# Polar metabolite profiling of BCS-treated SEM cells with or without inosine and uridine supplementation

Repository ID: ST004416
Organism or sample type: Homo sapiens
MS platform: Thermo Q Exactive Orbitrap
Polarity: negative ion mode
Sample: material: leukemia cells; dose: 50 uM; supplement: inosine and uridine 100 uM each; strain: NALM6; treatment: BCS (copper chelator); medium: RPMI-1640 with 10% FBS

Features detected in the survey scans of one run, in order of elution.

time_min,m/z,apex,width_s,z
11.53,87.020,5.9e4,32,-
11.53,284.041,5.8e4,13,-
11.53,625.109,3.8e4,13,-
11.55,604.070,7.7e5,14,1
11.55,301.531,1.1e5,15,-
11.55,229.036,7.4e4,25,-
11.55,267.072,6.4e4,7,-
11.57,321.046,3.2e5,18,-
11.57,585.076,8.0e4,22,-
11.57,171.031,7.4e4,19,-
11.57,139.016,6.4e4,13,-
11.57,249.062,6.2e4,9,-
11.57,270.976,4.7e4,8,-
11.59,172.959,2.2e5,42,-
11.59,319.048,1.7e5,22,-
11.59,306.998,6.1e4,19,-
11.59,164.029,6.0e4,24,-
11.61,189.022,1.6e5,18,-
11.61,458.938,1.4e5,26,-
11.61,456.993,1.3e5,17,-
11.61,175.020,8.4e4,7,-
11.61,154.949,7.5e4,14,-
11.61,219.015,4.7e4,6,-
11.63,201.041,4.1e5,14,-
11.63,453.088,3.9e5,33,-
11.63,277.056,3.9e5,22,-
11.63,345.981,2.4e5,12,-
11.63,411.060,1.0e5,11,-
11.63,236.998,7.5e4,5,-
11.63,379.088,5.9e4,7,-
11.63,97.029,4.9e4,9,-
11.65,369.000,2.8e5,21,-
11.65,291.036,2.7e5,54,-
11.65,239.020,1.0e5,9,-
11.65,115.078,7.0e4,37,-
11.65,118.006,6.6e4,15,-
11.67,106.997,1.0e6,7,-
11.67,421.062,8.1e5,18,1
11.67,99.009,7.2e5,57,-
11.67,297.083,1.5e5,18,-
11.67,447.023,1.3e5,15,-
11.67,175.018,1.2e5,17,-
11.67,297.883,1.2e5,33,-
11.67,286.919,1.1e5,13,-
11.67,318.047,8.3e4,20,-
11.67,287.041,5.3e4,7,-
11.67,174.964,5.2e4,6,-
11.69,247.010,1.7e6,14,1
11.69,112.990,3.1e5,26,-
11.69,175.034,1.4e5,17,-
11.69,189.005,1.1e5,17,-
11.69,193.009,8.3e4,34,-
11.69,394.992,8.0e4,35,-
11.69,101.061,6.9e4,9,-
11.69,162.021,5.4e4,8,-
11.71,151.995,7.1e5,6,-
11.71,76.970,3.9e5,48,-
11.71,559.097,3.0e5,24,-
11.71,263.041,2.7e5,33,-
11.71,252.469,1.6e5,18,-
11.71,346.973,1.0e5,13,-
11.71,85.004,6.2e4,22,-
11.71,203.020,5.7e4,9,-
11.72,337.041,1.6e6,16,1
11.72,503.945,5.3e5,20,1
11.72,219.052,1.6e5,18,-
11.72,219.176,1.1e5,18,-
11.72,273.025,1.1e5,45,-
11.72,379.007,9.5e4,39,-
11.72,96.009,8.9e4,24,-
11.74,251.470,1.1e6,15,2
11.74,485.022,3.5e5,14,1
11.74,402.011,2.7e5,18,-
11.74,274.057,1.4e5,9,-
11.76,359.026,3.7e5,24,-
11.76,484.025,2.0e5,11,-
11.76,393.981,1.5e5,61,-
11.78,108.993,4.5e5,6,-
11.78,385.062,2.1e5,6,-
11.78,563.000,1.6e5,11,-
11.78,469.083,1.3e5,20,-
11.78,95.014,1.0e5,6,-
11.78,129.057,8.7e4,29,-
11.80,154.003,7.5e5,18,-
11.80,154.048,3.6e5,16,-
11.80,125.008,3.3e5,6,-
11.80,129.040,2.6e5,14,-
11.80,335.062,2.1e5,66,-
11.80,365.043,2.1e5,15,-
11.80,125.000,1.9e5,19,-
11.80,304.079,1.8e5,11,-
11.80,87.007,1.5e5,12,-
11.80,461.903,1.5e5,27,-
11.80,91.022,1.3e5,26,-
11.80,312.172,1.2e5,25,-
11.82,135.988,9.9e5,20,-
11.82,153.991,8.7e5,6,-
11.82,373.022,2.7e5,15,-
11.82,345.027,2.7e5,13,-
11.82,394.951,1.7e5,13,-
11.82,182.994,1.4e5,20,-
11.84,458.902,1.1e6,32,-
11.84,197.910,9.5e5,8,-
11.84,177.031,2.6e5,16,-
11.84,123.995,2.5e5,13,-
11.84,197.003,2.3e5,29,-
11.84,357.027,2.1e5,19,-
11.84,320.034,1.7e5,19,-
11.84,233.030,1.6e5,9,-
11.84,154.967,1.5e5,16,-
11.86,418.962,2.8e5,18,-
11.86,109.008,2.1e5,16,-
11.86,94.996,2.1e5,20,-
11.86,110.001,2.1e5,19,-
11.86,123.988,2.0e5,18,-
11.86,295.885,1.9e5,38,-
11.86,161.037,1.1e5,19,-
11.88,96.960,1.7e6,6,-
11.88,85.029,1.3e6,18,-
11.88,168.985,7.1e5,25,-
11.88,288.036,2.6e5,14,-
11.88,126.987,1.9e5,20,-
11.88,396.970,1.6e5,24,-
11.88,111.996,1.4e5,18,-
11.90,460.900,6.4e5,33,-
11.90,107.992,6.0e5,18,-
11.90,125.008,5.3e5,14,-
11.90,267.072,4.3e5,13,-
11.90,124.988,2.3e5,18,-
11.90,78.959,1.9e5,14,-
11.90,351.057,1.9e5,14,-
11.90,183.013,1.6e5,46,-
11.90,82.996,1.3e5,18,-
11.92,197.975,1.7e6,18,-
11.92,136.995,1.3e6,18,-
11.92,219.969,7.6e5,24,-
11.92,259.046,5.5e5,24,-
11.92,98.490,4.0e5,19,-
11.92,459.905,3.1e5,7,-
11.92,247.046,2.9e5,12,-
11.92,349.041,2.8e5,18,-
11.92,297.912,2.0e5,14,-
11.92,568.983,1.7e5,11,-
11.94,198.000,1.5e6,14,-
11.94,197.913,1.3e6,18,-
11.94,339.057,1.3e6,16,1
11.94,319.031,1.1e6,21,-
11.94,421.043,8.5e5,15,1
11.94,130.024,5.1e5,19,-
11.94,139.995,4.6e5,22,-
11.94,73.029,3.0e5,19,-
11.94,96.004,2.8e5,13,-
11.94,420.047,2.8e5,14,-
11.94,148.034,1.4e5,18,-
11.94,164.019,1.4e5,13,-
11.96,124.995,7.5e5,18,-
11.96,197.969,5.7e5,18,-
11.96,153.946,2.9e5,16,-
11.96,251.041,1.7e5,11,-
11.98,198.063,1.5e6,6,-
11.98,461.057,7.7e5,16,1
11.98,167.990,3.8e5,20,-
11.98,154.050,2.9e5,9,-
11.98,422.087,2.9e5,12,-
11.98,153.948,2.5e5,16,-
11.98,257.030,2.2e5,16,-
11.98,216.910,1.7e5,45,-
11.98,151.982,1.3e5,14,-
12.00,197.915,1.0e6,6,-
12.00,197.972,9.2e5,16,-
12.00,80.965,6.7e5,117,-
12.00,504.877,3.6e5,6,-
12.00,307.031,2.8e5,38,-
12.00,317.936,2.4e5,20,-
12.00,378.048,2.2e5,13,-
12.00,449.057,2.2e5,25,-
12.00,375.038,1.7e5,9,-
12.00,137.026,1.5e5,32,-
12.00,379.007,1.1e5,9,-
12.02,138.987,6.7e5,24,-
12.02,502.877,1.9e5,7,-
12.02,233.031,1.5e5,12,-
12.02,98.967,1.5e5,6,-
12.02,372.971,1.3e5,13,-
12.02,154.982,1.2e5,15,-
12.02,75.023,1.1e5,18,-
12.04,287.041,2.3e5,13,-
12.04,198.283,1.3e5,7,-
12.04,156.005,1.0e5,11,-
12.04,449.038,8.9e4,12,-
12.06,123.996,2.5e5,18,-
12.06,346.042,1.2e5,12,-
12.06,188.983,1.1e5,25,-
12.08,87.009,5.8e5,5,-
12.08,197.969,4.9e5,6,-
12.08,141.021,2.0e5,58,-
12.08,171.008,1.6e5,61,-
12.08,249.026,1.4e5,6,-
12.08,152.997,8.6e4,36,-
12.10,383.046,3.9e5,20,-
12.10,98.956,7.7e4,48,-
12.12,467.048,1.6e5,39,-
12.12,189.041,1.4e5,15,-
12.12,155.019,1.3e5,56,-
12.12,217.036,1.2e5,11,-
12.12,121.042,9.2e4,43,-
12.12,85.004,6.4e4,50,-
12.14,198.021,1.4e5,7,-
12.14,130.089,1.3e5,118,-
12.14,212.003,1.2e5,14,-
12.14,403.052,6.9e4,14,-
12.14,139.016,5.7e4,8,-
12.16,96.970,7.0e5,5,-
12.16,539.069,2.7e5,17,-
12.16,341.073,2.6e5,19,-
12.16,198.066,1.9e5,11,-
12.16,217.018,1.5e5,20,-
12.16,293.015,1.4e5,26,-
12.16,265.020,1.3e5,6,-
12.16,168.014,1.2e5,26,-
12.16,84.009,1.1e5,57,-
12.16,284.041,4.5e4,14,-
12.18,124.018,8.3e4,27,-
12.18,118.006,7.4e4,62,-
12.18,402.995,6.2e4,20,-
12.18,335.007,5.4e4,13,-
12.20,396.970,2.1e5,37,-
12.20,385.062,1.6e5,22,-
12.20,193.036,7.6e4,9,-
12.20,565.099,7.6e4,17,-
12.20,201.982,5.9e4,9,-
12.22,172.026,5.3e5,25,-
12.22,261.025,4.6e5,22,1
12.22,260.992,1.1e5,45,-
12.22,193.009,7.6e4,100,-
12.22,437.057,6.8e4,17,-
12.22,309.010,5.0e4,15,-
12.22,166.052,4.4e4,9,-
12.24,216.015,1.5e6,25,-
12.24,87.009,8.0e5,19,-
12.24,96.970,6.1e5,5,-
12.24,512.954,3.0e5,25,-
12.24,427.940,1.0e5,58,-
12.24,235.046,6.5e4,24,-
12.24,365.009,6.1e4,24,-
12.24,116.000,4.6e4,11,-
12.26,154.016,1.6e6,124,-
12.26,295.885,1.9e5,67,-
12.26,158.995,1.8e5,12,-
12.26,474.897,1.5e5,14,-
12.26,516.965,1.3e5,28,-
12.26,323.062,1.3e5,14,-
12.26,286.919,1.2e5,24,-
12.26,365.994,7.5e4,36,-
12.26,347.041,7.0e4,14,-
12.26,151.982,6.4e4,6,-
12.26,533.078,6.3e4,13,-
12.26,184.962,6.1e4,11,-
12.26,259.977,6.0e4,57,-
12.26,210.041,5.2e4,34,-
12.26,94.030,5.0e4,24,-
12.29,315.995,1.5e5,21,-
12.29,118.989,1.4e5,14,-
12.29,431.047,1.2e5,30,-
12.29,144.031,6.5e4,19,-
12.31,426.937,5.1e5,58,-
12.31,134.995,1.4e5,25,-
12.31,131.084,1.2e5,15,-
12.31,538.086,7.8e4,21,-
12.31,452.076,7.5e4,14,-
12.31,175.033,7.2e4,17,-
12.31,99.020,5.6e4,20,-
12.31,96.985,3.9e4,11,-
12.33,97.029,7.2e4,14,-
12.33,146.995,6.0e4,11,-
12.33,136.005,5.7e4,38,-
12.33,317.052,5.4e4,23,-
12.33,135.047,3.6e4,9,-
12.35,381.031,1.3e5,11,-
12.35,579.028,1.1e5,14,-
12.35,129.094,5.6e4,15,-
12.35,379.052,4.9e4,20,-
12.35,480.070,4.7e4,24,-
12.35,101.061,4.3e4,13,-
12.37,451.073,2.9e5,50,-
12.37,321.046,2.7e5,18,1
12.37,353.036,1.5e5,13,-
12.37,272.471,1.3e5,19,-
12.37,463.986,1.0e5,17,-
12.37,175.018,7.2e4,24,-
12.37,158.926,7.0e4,23,-
12.37,265.056,5.4e4,37,-
12.37,578.902,4.3e4,11,-
12.37,206.047,3.5e4,19,-
12.39,271.473,8.4e5,19,2
12.39,442.017,3.6e5,24,-
12.39,78.959,1.7e5,23,-
12.39,565.933,1.5e5,23,1
12.39,584.092,7.9e4,38,-
12.39,559.097,7.1e4,21,-
12.39,134.026,6.1e4,40,-
12.39,393.049,3.6e4,12,-
12.41,411.048,9.1e4,20,-
12.41,309.046,9.1e4,27,-
12.41,495.080,9.0e4,26,-
12.41,541.085,8.0e4,34,-
12.41,174.938,6.4e4,23,-
12.41,505.064,5.9e4,23,-
12.41,245.039,5.6e4,27,-
12.41,476.073,5.5e4,11,-
12.41,166.045,4.8e4,91,-
12.43,361.041,1.6e6,15,-
12.43,426.057,6.5e5,32,-
12.43,408.047,6.2e5,23,-
12.43,477.069,1.6e5,19,-
12.43,387.057,1.0e5,19,-
12.43,112.014,5.8e4,101,-
12.43,279.036,4.8e4,48,-
12.43,406.043,3.8e4,14,-
12.45,349.041,1.2e6,19,-
12.45,375.105,3.1e5,12,-
12.45,532.967,1.1e5,12,-
12.45,641.932,9.9e4,17,-
12.45,392.036,9.9e4,18,-
12.45,175.033,7.7e4,35,-
12.45,356.026,7.3e4,25,-
12.45,531.027,6.6e4,23,-
12.45,513.017,5.5e4,7,-
12.45,272.992,5.1e4,15,-
12.45,219.042,3.9e4,13,-
12.47,428.057,3.5e5,33,-
12.47,585.076,7.8e4,23,-
12.47,341.015,7.7e4,20,-
12.47,268.046,7.5e4,32,-
12.47,398.018,5.4e4,27,-
12.47,408.059,4.4e4,30,-
12.47,127.053,4.2e4,17,-
12.49,410.047,3.1e5,25,-
12.49,345.058,2.2e5,13,-
12.49,479.068,2.2e5,44,-
12.49,515.088,1.9e5,29,1
12.49,509.059,6.3e4,43,-
12.49,236.106,6.1e4,18,-
12.49,197.916,5.3e4,8,-
12.49,513.958,3.7e4,5,-
12.51,391.033,6.6e5,26,-
12.51,390.037,2.0e5,26,-
12.51,503.981,1.9e5,31,1
12.51,350.045,1.7e5,18,-
12.51,297.883,1.3e5,58,-
12.51,557.081,9.7e4,21,-
12.51,449.038,8.9e4,23,-
12.51,493.064,8.7e4,23,-
12.51,405.067,7.2e4,36,-
12.51,123.903,4.9e4,17,-
12.51,146.026,4.9e4,14,-
12.51,178.016,4.6e4,8,-
12.53,289.020,5.2e5,19,-
12.53,159.031,3.7e5,18,-
12.53,187.997,9.4e4,13,-
12.53,424.054,8.1e4,45,-
12.53,313.997,6.2e4,12,-
12.53,267.036,5.1e4,13,-
12.53,116.961,3.9e4,12,-
12.55,231.015,3.7e5,18,-
12.55,202.984,6.8e4,37,-
12.57,258.025,1.2e5,19,-
12.57,305.051,1.0e5,32,-
12.57,286.971,6.5e4,24,-
12.57,365.975,4.3e4,37,-
12.59,187.026,2.0e5,19,-
12.59,335.026,1.0e5,42,-
12.59,397.043,8.4e4,27,-
12.59,290.024,7.7e4,19,-
12.59,439.073,5.8e4,13,-
12.59,186.042,5.6e4,26,-
12.59,426.022,5.2e4,17,-
12.59,243.015,5.1e4,23,-
12.59,297.046,4.9e4,10,-
12.59,417.048,3.7e4,10,-
12.61,245.030,4.3e5,17,1
12.61,169.015,3.6e5,19,-
12.61,208.977,1.3e5,13,-
12.61,203.021,5.7e4,33,-
12.61,200.009,5.6e4,58,-
12.61,213.079,5.1e4,65,-
12.61,346.855,3.7e4,12,-
12.61,174.964,3.2e4,13,-
12.63,303.036,4.9e5,20,1
12.63,219.015,2.7e5,18,-
12.63,378.037,1.4e5,17,-
12.63,249.025,8.4e4,19,-
12.65,157.015,3.4e5,26,-
12.65,205.000,1.4e5,27,-
12.65,119.036,4.8e4,6,-
12.65,129.094,4.6e4,26,-
12.65,380.050,4.4e4,20,-
12.65,156.003,3.7e4,5,-
12.67,101.025,7.8e5,37,-
12.67,379.033,6.1e5,14,1
